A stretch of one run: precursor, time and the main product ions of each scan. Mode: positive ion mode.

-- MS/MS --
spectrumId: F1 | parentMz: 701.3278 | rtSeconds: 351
m/z (Th);rel. int.
184.0734;23
298.3370;4
539.5628;13
575.5067;100
603.5349;6

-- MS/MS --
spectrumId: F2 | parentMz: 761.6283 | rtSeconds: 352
m/z (Th);rel. int.
184.0737;27
703.5771;100

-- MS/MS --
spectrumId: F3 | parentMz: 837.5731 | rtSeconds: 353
m/z (Th);rel. int.
651.5358;12
652.5383;100

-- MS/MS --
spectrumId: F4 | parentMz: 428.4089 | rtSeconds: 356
m/z (Th);rel. int.
71.0521;8
88.1135;2
102.1316;2
113.0972;5
121.1000;1
155.1106;1
185.1102;1
239.2439;3
282.3122;14
298.3065;2
300.3225;2
300.3442;1
328.3639;3
340.3610;3
368.3564;10
410.4042;28
411.3849;2
411.4003;5
411.4211;2
428.4091;100

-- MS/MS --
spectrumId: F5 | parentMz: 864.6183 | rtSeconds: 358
m/z (Th);rel. int.
677.5530;3
678.5535;6
679.5649;100
806.5696;27

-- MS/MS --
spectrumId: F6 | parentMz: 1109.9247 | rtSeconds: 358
m/z (Th);rel. int.
184.0732;5
298.3490;96
604.5576;7
627.5412;18
628.5336;6
679.5830;6
706.5340;8
706.5677;4
728.5045;8
756.5361;4
782.5271;4
782.5689;100
782.6016;20
788.5405;6
812.5202;16

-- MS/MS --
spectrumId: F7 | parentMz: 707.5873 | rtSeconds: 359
m/z (Th);rel. int.
86.0968;4
124.9991;10
184.0720;100
185.0743;48
497.3451;3
705.2850;13

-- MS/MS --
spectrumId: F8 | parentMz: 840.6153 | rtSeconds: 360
m/z (Th);rel. int.
184.0720;3
651.5342;7
653.5483;13
654.5531;19
655.5560;100
699.5286;9
782.5712;29

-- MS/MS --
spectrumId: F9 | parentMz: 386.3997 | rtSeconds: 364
m/z (Th);rel. int.
57.0739;1
58.0690;2
282.3155;13
284.3342;21
296.1967;1
298.3072;1
300.3235;19
327.0823;2
368.3885;32
369.3497;8
369.3941;2
386.3989;100

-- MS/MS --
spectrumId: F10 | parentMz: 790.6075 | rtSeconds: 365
m/z (Th);rel. int.
184.0728;14
603.5349;5
604.5376;8
605.5433;40
649.5179;7
732.5557;100

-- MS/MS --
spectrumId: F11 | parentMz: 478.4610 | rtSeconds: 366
m/z (Th);rel. int.
88.1134;100
282.3117;3
415.4260;5
433.4639;4
460.4474;7
461.4352;40
478.4625;89

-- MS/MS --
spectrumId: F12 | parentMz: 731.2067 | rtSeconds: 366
m/z (Th);rel. int.
184.0720;100
185.0755;25
186.0793;4
589.5309;3
728.2435;4
729.5457;4

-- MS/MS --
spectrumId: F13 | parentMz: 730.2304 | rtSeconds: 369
m/z (Th);rel. int.
184.0732;100
185.0778;8
340.3589;4
589.5228;6

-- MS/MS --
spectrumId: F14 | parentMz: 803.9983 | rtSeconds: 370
m/z (Th);rel. int.
146.9790;6
184.0729;43
313.2698;6
412.4119;11
413.2643;34
413.2897;5
413.4150;5
603.5254;14
604.5410;28
617.5573;5
618.5537;100
618.6082;7
619.5333;9
619.5601;7
619.5758;6
621.4634;23
621.4869;69
688.6163;4
717.6117;6
745.4738;87
745.5124;26
758.5792;6
782.5776;48
783.5440;17
783.5690;22
783.5984;11
784.5726;31
784.6092;12

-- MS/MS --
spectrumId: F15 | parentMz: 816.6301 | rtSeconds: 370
m/z (Th);rel. int.
184.0733;17
629.5521;8
630.5512;13
631.5591;61
675.5275;3
758.5715;100

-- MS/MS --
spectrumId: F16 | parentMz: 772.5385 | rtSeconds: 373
m/z (Th);rel. int.
336.2903;3
339.2899;20
385.2742;33
388.2617;16
434.2665;2
508.2836;3
587.5413;2
631.5081;12
754.5234;2
772.5336;100

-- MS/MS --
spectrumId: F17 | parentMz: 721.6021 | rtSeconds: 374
m/z (Th);rel. int.
184.0726;100
185.0749;18
282.2787;3
577.5171;3
578.5220;41
704.5467;4

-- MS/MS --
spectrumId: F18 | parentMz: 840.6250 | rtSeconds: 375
m/z (Th);rel. int.
184.0723;10
563.5413;6
581.5492;4
655.5648;21
699.5344;89
760.6336;6
782.5698;100

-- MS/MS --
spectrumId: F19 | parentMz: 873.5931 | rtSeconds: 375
m/z (Th);rel. int.
184.0721;10
612.5709;5
613.5609;100
614.6040;4
687.6312;5
688.6293;11
688.6584;8
758.5651;73
758.6180;4
759.6348;5
776.6511;13
839.6074;8
873.5969;16

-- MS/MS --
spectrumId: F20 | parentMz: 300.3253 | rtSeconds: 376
m/z (Th);rel. int.
95.0861;1
254.2849;29
265.2339;6
265.2512;2
283.1969;5
283.2639;14
300.3268;100

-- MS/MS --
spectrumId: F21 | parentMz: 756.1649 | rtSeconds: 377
m/z (Th);rel. int.
125.0037;3
146.9816;5
184.0711;100
185.0668;9
264.2785;8
282.2844;3
576.5621;10
576.5914;18
615.5382;27
627.5203;17
738.6215;63
754.5645;5

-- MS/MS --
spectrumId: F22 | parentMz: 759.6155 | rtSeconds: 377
m/z (Th);rel. int.
86.0976;3
124.9995;9
184.0728;100
185.0752;45
757.1497;15

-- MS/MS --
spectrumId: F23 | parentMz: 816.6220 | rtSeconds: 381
m/z (Th);rel. int.
184.0726;13
630.5585;4
631.5639;62
675.5369;13
758.5726;100

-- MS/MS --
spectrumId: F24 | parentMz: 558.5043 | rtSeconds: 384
m/z (Th);rel. int.
57.0711;4
149.0629;8
191.1089;6
215.1056;4
285.2452;43
313.2695;33
313.2901;7
338.3803;14
339.2911;4
368.3897;7
378.4119;3
394.3978;25
394.4161;17
498.4380;21
512.4253;4
512.4719;6
523.4711;100
540.4763;68
540.5126;4
541.4698;5
541.4993;3

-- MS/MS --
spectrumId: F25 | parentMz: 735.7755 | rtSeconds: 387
m/z (Th);rel. int.
184.0719;100
185.0753;24
186.0773;17
187.0785;4
340.3930;8
368.3865;84
733.2307;4
735.7695;16

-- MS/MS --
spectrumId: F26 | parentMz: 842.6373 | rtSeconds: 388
m/z (Th);rel. int.
184.0724;11
657.5742;14
701.5461;4
784.5864;100
842.6323;28

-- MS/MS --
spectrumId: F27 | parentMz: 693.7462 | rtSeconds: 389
m/z (Th);rel. int.
184.0724;53
185.0762;8
340.3932;100
514.4881;4
577.5124;3
578.5221;74
676.4836;4
693.7364;3

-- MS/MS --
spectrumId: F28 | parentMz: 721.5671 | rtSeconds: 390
m/z (Th);rel. int.
184.0726;13
185.0768;4
186.0762;2
285.2444;5
286.2449;4
313.2762;5
314.2766;4
340.3911;1
523.4488;1
523.4720;3
524.4797;17
542.4832;5
579.5245;1
580.5358;1
606.5535;2
704.5457;1
719.3017;1
721.5767;100

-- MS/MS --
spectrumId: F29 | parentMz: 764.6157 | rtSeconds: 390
m/z (Th);rel. int.
184.0722;15
579.5368;87
601.5195;6
623.5027;100
721.4810;5
764.6121;92

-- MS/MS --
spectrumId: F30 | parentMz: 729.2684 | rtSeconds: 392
m/z (Th);rel. int.
184.0741;23
264.2705;24
265.2722;18
266.2801;12
267.2712;6
282.2822;4
283.2862;8
284.2896;8
301.2946;6
338.2690;4
339.2769;9
340.3046;4
391.2761;7
391.3026;9
547.5015;6
548.5358;77
549.5154;49
549.5472;61
549.5857;4
551.5332;8
566.5190;9
566.5519;41
567.5566;100
588.5241;12
614.5479;6
727.2767;6

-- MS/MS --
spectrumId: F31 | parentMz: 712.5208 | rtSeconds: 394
m/z (Th);rel. int.
135.1122;1
290.2842;1
323.2573;4
325.2744;17
337.2737;11
339.2841;3
339.2982;3
374.2443;2
376.2601;6
388.2512;2
388.2680;7
390.2820;3
448.2782;2
448.2956;1
460.2796;1
571.4885;1
571.5103;9
694.5396;1
712.5259;100

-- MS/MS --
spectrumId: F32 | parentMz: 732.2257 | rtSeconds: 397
m/z (Th);rel. int.
184.0730;100
185.0753;12
590.5228;3
591.5273;10

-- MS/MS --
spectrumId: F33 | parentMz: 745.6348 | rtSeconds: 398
m/z (Th);rel. int.
184.0725;37
185.0755;5
264.2680;11
265.2708;9
535.5274;5
546.5228;5
547.5281;30
549.5447;4
564.5370;7
565.5386;35
583.5496;3
604.5302;3
727.5923;100

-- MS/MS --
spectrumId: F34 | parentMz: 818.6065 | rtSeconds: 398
m/z (Th);rel. int.
184.0723;17
633.5758;5
677.5405;9
760.5867;100
818.6146;62

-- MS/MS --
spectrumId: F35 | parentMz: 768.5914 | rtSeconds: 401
m/z (Th);rel. int.
184.0731;15
627.5359;59
760.5851;4
768.5824;100

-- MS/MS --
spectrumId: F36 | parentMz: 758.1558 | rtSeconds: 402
m/z (Th);rel. int.
184.0727;100
185.0768;6
755.5968;4

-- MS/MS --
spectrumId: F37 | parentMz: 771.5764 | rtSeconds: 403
m/z (Th);rel. int.
184.0732;21
262.2546;10
263.2585;7
561.5483;4
572.5436;5
573.5452;27
575.5613;3
590.5518;5
591.5555;30
599.5009;3
609.5706;3
630.5442;4
723.4959;5
753.6115;100
760.5887;36

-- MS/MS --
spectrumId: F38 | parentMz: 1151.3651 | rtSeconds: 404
m/z (Th);rel. int.
184.0710;6
599.5006;3
723.4821;6
760.5856;81
761.5877;10
782.5677;100
783.5741;9
1151.3597;37

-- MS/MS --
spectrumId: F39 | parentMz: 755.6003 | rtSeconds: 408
m/z (Th);rel. int.
264.2695;6
265.2718;5
282.2784;2
327.2864;2
557.5494;2
572.5458;4
574.5598;2
575.5592;19
586.5223;3
592.5670;1
593.5593;2
593.5883;1
611.5402;1
613.5388;1
613.5579;2
614.5192;6
614.5438;9
696.5392;9
736.6222;1
737.6123;37
755.6053;100

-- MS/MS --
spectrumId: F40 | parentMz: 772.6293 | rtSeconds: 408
m/z (Th);rel. int.
164.0088;5
184.0731;69
185.0744;8
186.0798;5
262.2522;6
263.2484;11
264.2559;6
309.2442;6
313.2741;24
337.2743;20
339.2926;12
341.3080;5
572.5355;5
573.5305;4
574.5444;18
575.5064;57
591.5564;13
592.5541;26
593.5093;10
629.5283;5
629.5536;10
630.5498;6
631.5048;10
631.5502;22
729.4843;27
754.6132;100
755.5528;5
770.1326;7

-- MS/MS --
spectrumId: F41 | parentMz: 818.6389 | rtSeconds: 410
m/z (Th);rel. int.
184.0725;14
633.5753;10
677.5518;16
760.5869;100

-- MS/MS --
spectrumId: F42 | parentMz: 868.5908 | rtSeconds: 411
m/z (Th);rel. int.
184.0722;10
683.5988;30
727.5645;13
810.6031;100

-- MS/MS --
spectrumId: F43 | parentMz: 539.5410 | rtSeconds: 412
m/z (Th);rel. int.
264.2686;26
265.2715;32
282.0554;5
282.2797;4
283.0463;4
283.2833;4
284.0485;5
491.5048;3
503.5038;9
506.1130;6
521.5105;100
522.1426;4

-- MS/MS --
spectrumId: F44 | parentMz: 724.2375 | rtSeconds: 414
m/z (Th);rel. int.
203.1799;4
361.2746;100
364.2604;54
484.2880;5
583.5074;36
706.5149;6

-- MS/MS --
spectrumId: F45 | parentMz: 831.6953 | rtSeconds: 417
m/z (Th);rel. int.
184.0730;17
467.3654;4
603.5370;33
633.6490;2
646.5886;7
648.5674;1
651.6428;3
669.6675;1
744.5568;23
774.6053;1
813.6671;2
829.0424;1
831.6875;100

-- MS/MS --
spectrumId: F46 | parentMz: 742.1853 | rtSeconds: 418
m/z (Th);rel. int.
184.0726;10
264.2663;22
278.2789;21
287.2368;3
341.3132;8
362.2795;7
380.2823;4
421.2678;10
537.5297;9
562.5508;31
574.5429;7
580.5723;5
600.5219;7
600.5461;7
601.5204;89
601.5440;41
603.5443;28
627.5063;6
627.5327;100
683.5055;64
689.5137;5
707.5123;5
724.5919;8
724.6301;50
725.5273;24
725.5583;8

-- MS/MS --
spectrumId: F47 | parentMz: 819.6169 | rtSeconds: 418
m/z (Th);rel. int.
184.0733;3
633.5814;10
634.5859;100
678.5554;28
761.5878;19

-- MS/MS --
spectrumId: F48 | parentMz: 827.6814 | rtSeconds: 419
m/z (Th);rel. int.
184.0721;13
225.1012;4
341.3048;5
603.5347;100
627.5297;9
627.5572;5
628.5385;36
634.5938;9
642.6149;6
647.6302;4
726.5318;8
767.4557;6
768.5504;13
769.5606;37
809.6636;13
809.6995;4

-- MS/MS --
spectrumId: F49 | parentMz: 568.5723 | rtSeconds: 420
m/z (Th);rel. int.
266.2860;7
284.2953;21
302.3084;3
532.5522;5
550.5575;98
568.5647;100

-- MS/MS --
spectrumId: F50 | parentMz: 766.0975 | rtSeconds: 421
m/z (Th);rel. int.
164.0112;12
184.0782;23
185.0787;7
262.2448;5
262.2654;5
339.2900;5
378.2752;5
378.2984;5
379.2800;17
379.3053;5
387.2736;5
387.2970;11
388.3015;20
580.5399;7
586.5496;13
586.5729;10
603.5164;8
603.5404;8
623.5218;5
624.5616;9
625.5232;100
625.5593;24
643.5096;8
707.5001;32
707.5336;9
723.4647;6
723.4913;34

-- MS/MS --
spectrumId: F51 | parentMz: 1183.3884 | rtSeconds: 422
m/z (Th);rel. int.
289.1494;15
588.3071;7
614.3273;9
713.3983;6
781.4954;6
831.0483;4
887.5688;10
937.1097;14
937.6090;6
993.6526;17
994.1740;5
1014.5593;8
1050.1969;16
1050.6914;8
1087.3419;9
1087.6650;8
1087.6914;6
1120.3556;47
1120.6993;53
1123.7393;13
1124.2244;8
1139.3558;5
1139.7189;9
1173.2709;17
1173.7625;10
1177.7194;13
1178.0398;12
1183.3896;100

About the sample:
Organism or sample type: Mus musculus
Study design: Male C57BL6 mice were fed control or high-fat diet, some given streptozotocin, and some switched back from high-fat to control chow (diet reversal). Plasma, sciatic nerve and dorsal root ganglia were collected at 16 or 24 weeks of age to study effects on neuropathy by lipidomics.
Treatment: high-fat diet
Material: dorsal root ganglia
Strain: C57BL/6
Time: 24 weeks of age
Study: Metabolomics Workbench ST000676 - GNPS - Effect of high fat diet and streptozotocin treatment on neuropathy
